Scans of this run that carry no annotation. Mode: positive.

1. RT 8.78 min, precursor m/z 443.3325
m/z        int
100.0791   65
113.0316   71
168.0966   73
184.0684   64
215.0634   74
223.2035   114
237.2211   132
251.1774   72
341.2075   73
425.2706   71
427.3593   53
441.1654   86
441.2811   56
443.3333   999

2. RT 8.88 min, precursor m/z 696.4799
m/z        int
168.0798   103
184.0738   999
185.0783   106
338.1071   83
357.2778   86
409.2333   72
561.2975   77
618.4247   93
619.4193   141
632.4313   76
646.4524   154
693.4882   91
694.4834   66
696.4790   450

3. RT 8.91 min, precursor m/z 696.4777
m/z        int
111.1177   58
184.0733   999
185.0786   75
211.2077   61
337.1063   77
515.3698   64
618.4152   223
619.4268   62
646.4347   217
647.4375   61
676.5051   63
693.4600   82
694.4619   204
696.4808   414

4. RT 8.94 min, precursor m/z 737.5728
m/z        int
168.0808   93
180.1108   75
184.0732   999
185.0764   122
186.0833   67
238.0825   70
311.2586   76
355.2807   101
548.3201   70
607.7934   71
656.4111   83
658.4022   85
734.4588   87
737.5698   302

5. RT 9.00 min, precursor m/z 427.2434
m/z        int
136.1229   56
184.0735   64
189.0137   37
197.2270   40
237.2203   69
301.1409   39
357.1650   59
409.3824   44
425.2124   74
425.3041   75
427.2470   999

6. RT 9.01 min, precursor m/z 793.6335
m/z        int
125.0028   56
146.9775   58
168.0819   62
174.0877   61
184.0734   999
185.0780   129
308.3519   56
381.2405   58
427.2341   86
537.4092   57
611.5291   66
612.5411   58
613.5542   56
793.6312   126

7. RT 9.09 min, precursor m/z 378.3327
m/z        int
109.0999   73
111.1180   72
113.0593   107
147.1128   62
161.1325   64
237.2238   86
257.2089   69
262.0894   55
340.2242   45
360.3308   47
361.3071   54
376.2106   57
376.2939   56
378.3344   999

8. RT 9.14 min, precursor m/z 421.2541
m/z        int
149.0207   109
153.0533   52
154.0533   54
184.0742   149
247.1180   51
315.1461   78
329.2380   83
403.2521   109
405.2702   59
421.2553   999

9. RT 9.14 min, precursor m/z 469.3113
m/z        int
143.0693   48
231.1401   50
233.1507   40
235.2002   49
237.2220   161
245.1856   73
251.2058   52
255.2355   43
259.2052   259
283.2171   51
308.1350   50
425.2706   69
467.2789   67
469.3136   999

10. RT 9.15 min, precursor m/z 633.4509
m/z        int
184.0731   999
185.0794   99
337.0997   78
337.2697   61
338.1082   52
349.2817   59
353.2667   59
354.2538   56
403.0684   53
474.3714   75
516.8933   56
610.3810   52
631.4031   62
633.4567   495

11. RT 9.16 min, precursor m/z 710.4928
m/z        int
184.0742   999
185.0757   62
185.1261   60
214.0793   72
552.4038   218
619.4258   58
634.4259   65
646.4438   151
647.4568   118
664.4402   59
706.4700   65
707.4788   97
708.4419   113
710.4936   191

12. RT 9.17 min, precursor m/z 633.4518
m/z        int
125.0026   70
184.0742   999
185.0778   63
293.2211   76
318.2182   91
365.1350   70
371.8278   77
374.1877   60
438.3796   75
456.3815   75
474.3730   92
592.4548   72
631.4258   127
633.4537   315

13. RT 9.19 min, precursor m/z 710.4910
m/z        int
135.1186   105
148.0069   70
184.0738   999
185.0755   140
311.2525   74
411.3521   60
421.2527   143
552.3911   64
646.4377   331
647.4562   125
707.4951   46
707.5345   73
708.4778   99
710.4890   202

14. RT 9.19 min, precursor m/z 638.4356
m/z        int
115.9598   73
125.0009   268
184.0736   999
185.0778   138
187.0768   74
216.0738   71
279.7104   85
333.1610   158
337.1006   74
346.1517   68
531.9338   71
635.4381   123
636.4529   282
638.4401   305

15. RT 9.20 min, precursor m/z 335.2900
m/z        int
93.0715    79
126.0987   85
137.1304   98
152.0089   74
154.0435   97
206.0943   84
217.9283   76
234.0799   74
276.1760   78
319.2970   94
333.1694   999
333.2349   141
333.2742   116
335.2936   224

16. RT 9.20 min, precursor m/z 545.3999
m/z        int
119.0859   97
233.1376   68
263.1315   71
263.2399   100
266.2513   72
273.2202   127
289.2094   97
298.2508   95
311.2546   73
436.0258   65
488.3866   82
532.2827   67
542.3669   75
545.4017   999

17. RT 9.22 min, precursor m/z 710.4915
m/z        int
184.0742   999
185.0772   130
206.1086   80
285.2357   68
421.2550   64
576.3041   68
646.4459   287
647.4407   131
664.4444   141
665.4509   117
707.4826   149
707.5176   74
708.4506   70
710.4951   306

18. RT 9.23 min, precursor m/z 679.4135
m/z        int
153.0555   52
184.0741   492
185.0854   55
293.2484   57
321.2731   57
365.1326   54
495.3956   54
497.4066   61
583.2382   51
609.9293   55
632.4222   66
676.4521   58
677.4680   103
679.4174   999

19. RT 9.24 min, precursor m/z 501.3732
m/z        int
167.1453   46
181.1245   48
223.2020   56
233.0866   46
237.2202   71
249.2222   105
251.0924   57
251.2355   463
251.7452   50
252.2384   214
263.2422   52
273.2170   52
313.1633   55
501.3752   999

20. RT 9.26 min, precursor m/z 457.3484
m/z        int
115.0535   79
130.0510   63
184.0698   118
188.1010   64
199.1473   109
205.1259   66
209.1885   149
251.2353   195
252.2368   73
257.1477   63
414.2665   64
445.3317   71
455.3314   84
457.3492   999

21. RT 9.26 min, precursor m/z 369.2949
m/z        int
149.1292   70
184.0733   95
259.1960   71
269.2332   74
293.2517   70
328.2251   58
333.2859   70
353.2432   48
367.2128   106
367.3342   94
369.2970   999

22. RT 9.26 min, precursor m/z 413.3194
m/z        int
49.9241    86
123.0798   138
153.0578   68
202.1278   79
227.1297   196
288.2161   77
297.2310   84
351.2209   153
373.2557   83
391.0059   79
397.3457   80
404.8266   72
411.3211   130
413.3254   999

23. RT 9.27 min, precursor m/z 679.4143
m/z        int
144.0606   79
184.0731   999
199.1473   77
219.1838   76
251.2346   127
252.2363   84
335.2105   99
495.4173   78
634.4405   268
635.4364   105
676.4529   135
676.5047   80
677.3961   85
679.4167   149

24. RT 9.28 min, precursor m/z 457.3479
m/z        int
184.0749   46
185.1302   49
209.1861   164
210.1898   86
251.2376   187
252.2404   56
409.3315   49
439.3757   108
444.8706   65
449.3197   65
455.3209   95
455.3903   84
457.3492   999

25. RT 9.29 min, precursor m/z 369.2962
m/z        int
137.0583   64
184.0759   93
273.1045   68
273.2204   48
299.9810   57
300.1995   71
317.1125   64
321.2769   81
325.2057   52
327.2293   60
329.2416   51
367.1413   100
367.2391   133
369.2963   999

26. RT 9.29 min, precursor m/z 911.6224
m/z        int
184.0729   428
228.1692   83
242.1728   104
251.2460   80
367.3196   58
413.2542   80
510.3877   62
653.5549   132
655.5663   90
907.6789   102
911.6223   999

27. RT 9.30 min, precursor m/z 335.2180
m/z        int
107.0508   46
117.0676   41
138.0987   54
139.0712   33
150.0617   54
152.1056   31
177.1667   27
240.2652   29
274.2194   56
277.2168   35
333.1683   272
333.2377   63
333.2787   115
335.2199   999

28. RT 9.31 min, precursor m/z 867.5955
m/z        int
111.0843   79
184.0742   438
185.0798   117
297.1679   79
545.7910   90
553.2924   101
554.2567   65
610.5684   89
611.5123   110
807.5258   75
864.5712   76
864.6630   92
865.5131   76
867.6022   999

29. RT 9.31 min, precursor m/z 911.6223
m/z        int
117.0738   55
184.0734   314
185.0763   105
246.0382   76
381.1899   77
393.3023   98
462.3037   70
604.4067   84
653.5503   70
908.5499   55
908.6165   64
909.4118   83
909.5591   68
911.6315   999

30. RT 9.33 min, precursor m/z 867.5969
m/z        int
184.0733   483
185.0741   78
204.0854   38
209.0545   64
235.0916   60
527.4011   64
541.2957   47
685.4890   58
863.6892   68
864.5657   68
864.6432   69
865.5317   104
867.6033   999

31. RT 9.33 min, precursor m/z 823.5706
m/z        int
114.1361   67
168.0794   129
184.0740   816
185.0761   119
190.0868   62
275.1132   62
507.2947   85
644.6063   71
807.6509   65
820.5476   88
820.6106   132
821.5967   70
821.6796   97
823.5750   999

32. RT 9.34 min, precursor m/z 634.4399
m/z        int
168.0804   97
184.0737   999
239.0510   89
323.1835   135
325.2717   786
326.2761   102
331.2619   90
333.1663   166
335.1660   107
335.2170   194
510.6868   88
632.3933   173
632.4464   96
634.4439   259

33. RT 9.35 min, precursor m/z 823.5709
m/z        int
168.0762   49
184.0737   454
398.1530   32
421.2538   44
522.3388   33
575.5191   36
644.6088   43
684.4457   34
714.2067   31
820.5132   44
820.6500   39
821.6355   80
821.6798   57
823.5749   999

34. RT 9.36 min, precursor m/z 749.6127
m/z        int
132.0959   76
168.0786   511
169.0803   108
169.1015   92
184.0743   999
185.0774   111
325.2797   107
497.2718   84
563.5425   132
745.4165   98
746.4290   75
746.4955   82
747.4307   94
749.6159   480

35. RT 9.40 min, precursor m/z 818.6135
m/z        int
121.0651   61
168.0773   104
169.0809   64
184.0729   999
185.0755   73
337.2924   60
505.3251   64
507.2882   61
656.6246   141
801.5866   108
804.5780   62
815.6287   62
816.5680   72
818.6223   344

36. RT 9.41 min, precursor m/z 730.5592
m/z        int
125.0013   136
137.0678   70
184.0741   999
185.0762   179
195.0379   70
209.2070   82
224.9664   70
335.2235   81
461.2188   71
554.4398   108
593.4807   73
713.5397   108
726.4609   76
730.5680   683

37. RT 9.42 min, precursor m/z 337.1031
m/z        int
109.1047   62
225.0978   65
277.2221   67
316.2849   64
317.2760   112
334.3151   123
335.1753   44
335.2169   237
335.2627   89
337.1051   999

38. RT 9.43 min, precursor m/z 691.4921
m/z        int
184.0761   380
185.0784   63
251.2601   31
260.0716   31
305.1512   34
333.1718   32
453.3936   33
616.4117   34
616.4513   32
687.5465   36
688.4860   38
688.5649   42
689.4358   43
691.4990   999

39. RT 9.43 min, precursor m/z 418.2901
m/z        int
125.0050   71
157.0857   53
159.1215   49
184.0803   112
380.2515   66
383.2514   67
415.2683   71
416.2786   75
418.2923   999

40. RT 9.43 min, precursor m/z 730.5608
m/z        int
125.0002   111
184.0748   999
185.0751   156
274.1528   90
325.2772   81
339.2919   92
418.2930   129
673.4105   85
713.5472   152
714.5378   86
726.4760   146
727.4185   88
728.4459   97
730.5633   637

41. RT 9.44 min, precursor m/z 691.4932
m/z        int
47.9831    12
124.9990   21
184.0727   206
234.0592   12
475.3778   14
606.4561   12
614.4233   12
629.4039   14
665.8537   13
687.3789   12
689.0433   12
689.3300   18
689.4295   18
691.4971   999

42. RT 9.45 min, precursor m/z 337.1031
m/z        int
249.1492   105
277.2173   55
277.2651   78
297.2215   56
319.3018   75
320.3061   55
335.1856   156
335.2173   183
335.2518   116
335.2908   135
337.1059   999

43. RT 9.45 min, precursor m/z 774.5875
m/z        int
149.0236   75
168.0795   174
184.0736   999
185.0748   70
222.1157   69
276.2328   98
333.1677   82
562.4805   78
575.4785   72
576.4958   172
757.5495   98
772.5259   71
772.6143   72
774.5881   374

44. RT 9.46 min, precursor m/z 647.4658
m/z        int
121.0979   80
177.1108   28
184.0733   208
184.1024   29
283.1375   31
337.1049   115
338.1125   40
507.4429   57
630.4487   37
644.4247   30
644.5222   34
645.3137   29
645.4130   29
647.4708   999

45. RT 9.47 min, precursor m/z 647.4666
m/z        int
94.0643    19
184.0740   143
185.0758   26
251.1904   38
311.3065   20
333.1695   27
334.1584   21
337.1029   36
365.1372   21
610.3525   20
630.4469   32
644.4308   22
644.5236   30
647.4714   999

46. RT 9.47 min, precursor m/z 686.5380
m/z        int
124.0128   177
151.1521   174
184.0712   639
238.2276   186
295.1624   171
303.1530   174
337.0972   180
385.1884   186
405.7407   189
551.3251   183
635.3322   177
669.5140   219
683.4408   216
686.5404   999

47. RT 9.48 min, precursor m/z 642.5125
m/z        int
109.0998   138
153.0014   141
184.0739   562
187.1532   141
309.6630   138
333.1666   349
337.1058   240
368.2131   150
396.1871   143
501.3752   150
601.4336   136
625.4870   293
626.4841   308
642.5129   999

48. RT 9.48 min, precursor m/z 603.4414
m/z        int
123.0667   43
168.0789   60
184.0742   150
185.1209   46
273.2295   59
335.2006   51
343.2574   48
353.2669   43
434.6613   47
442.3910   49
459.3497   52
543.3935   49
601.3878   59
603.4469   999

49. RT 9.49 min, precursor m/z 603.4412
m/z        int
110.0573   20
123.1195   33
184.0738   99
241.1522   23
293.1597   21
325.2276   21
334.1701   20
382.2697   21
442.3824   24
490.2276   21
595.4140   22
600.3647   27
601.3730   22
603.4439   999

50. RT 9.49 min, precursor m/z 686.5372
m/z        int
109.0668   85
133.0856   162
170.0906   98
177.1103   151
184.0730   305
299.3011   80
310.2087   97
364.1063   100
364.2602   128
571.4015   100
669.5150   330
670.5140   149
684.4374   85
686.5364   999

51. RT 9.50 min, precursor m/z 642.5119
m/z        int
133.0859   147
151.0761   111
184.0713   357
333.1657   313
335.1911   125
337.1006   124
415.2518   114
459.3928   105
540.8950   100
625.4911   193
626.4918   211
639.4322   153
640.4651   105
642.5168   999

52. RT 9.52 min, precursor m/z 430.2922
m/z        int
184.0714   63
214.9441   80
223.2184   87
392.2853   54
415.2415   91
418.2784   78
427.2348   59
427.3625   115
430.2909   999

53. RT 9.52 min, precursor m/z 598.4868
m/z        int
133.0852   218
184.0712   341
187.0769   185
256.0869   151
292.1547   200
299.2869   221
371.2243   154
493.3395   216
520.4583   175
581.4571   717
582.4788   231
583.4783   157
596.4228   170
598.4855   999

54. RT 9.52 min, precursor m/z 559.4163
m/z        int
104.1072   23
179.1277   27
184.0729   38
223.0551   38
255.2315   29
283.1972   28
307.2591   39
308.1631   29
311.2484   27
327.2323   30
373.1045   37
455.7715   28
557.3678   26
559.4175   999

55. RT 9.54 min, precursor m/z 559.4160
m/z        int
184.0721   18
224.0693   13
251.2395   24
293.2381   17
302.0632   16
307.2563   13
372.0991   13
373.0972   21
374.0920   15
382.1654   13
528.3422   14
557.3705   19
557.4338   14
559.4185   999

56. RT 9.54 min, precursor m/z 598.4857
m/z        int
124.9993   176
184.0733   178
292.1605   187
333.1651   171
338.2169   147
349.2756   128
370.1904   142
372.2338   126
392.2135   147
537.4339   197
581.4675   503
582.4665   166
595.3770   140
598.4896   999

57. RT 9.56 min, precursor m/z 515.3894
m/z        int
149.0469   28
175.1158   43
202.1225   87
220.1321   32
248.1282   81
249.1344   57
265.2545   29
281.0500   34
283.1674   44
299.0601   34
404.2069   31
500.2463   29
507.4111   30
515.3928   999

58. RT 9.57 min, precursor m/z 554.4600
m/z        int
207.0349   152
223.0658   476
225.0452   239
281.0514   219
285.0125   180
297.0844   250
299.0645   196
300.0658   214
355.0706   150
371.1016   999
372.1013   454
373.1009   272
537.4338   323
554.4587   218

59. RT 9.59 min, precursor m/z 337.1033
m/z        int
136.1125   53
147.1183   68
149.1346   114
181.1622   92
293.1707   88
295.2020   49
308.2966   69
320.2909   107
335.1396   49
335.1779   66
335.2191   84
335.2536   118
335.3278   119
337.1070   999

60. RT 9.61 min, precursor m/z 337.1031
m/z        int
165.1574   67
192.9330   90
196.1702   89
209.1962   60
275.1764   131
299.2396   141
303.3112   70
319.2616   64
321.3155   74
335.1762   125
335.2100   110
335.2565   225
335.3077   197
337.1062   999

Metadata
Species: Tunicata
MS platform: Bruker Maxis qTOF
Preparation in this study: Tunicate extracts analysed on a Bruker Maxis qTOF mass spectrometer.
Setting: South Africa marine collection
Material: tunicate extract
Method: Bruker Maxis qTOF
Data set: South African Tunicate Collection
Keywords: Tunicates
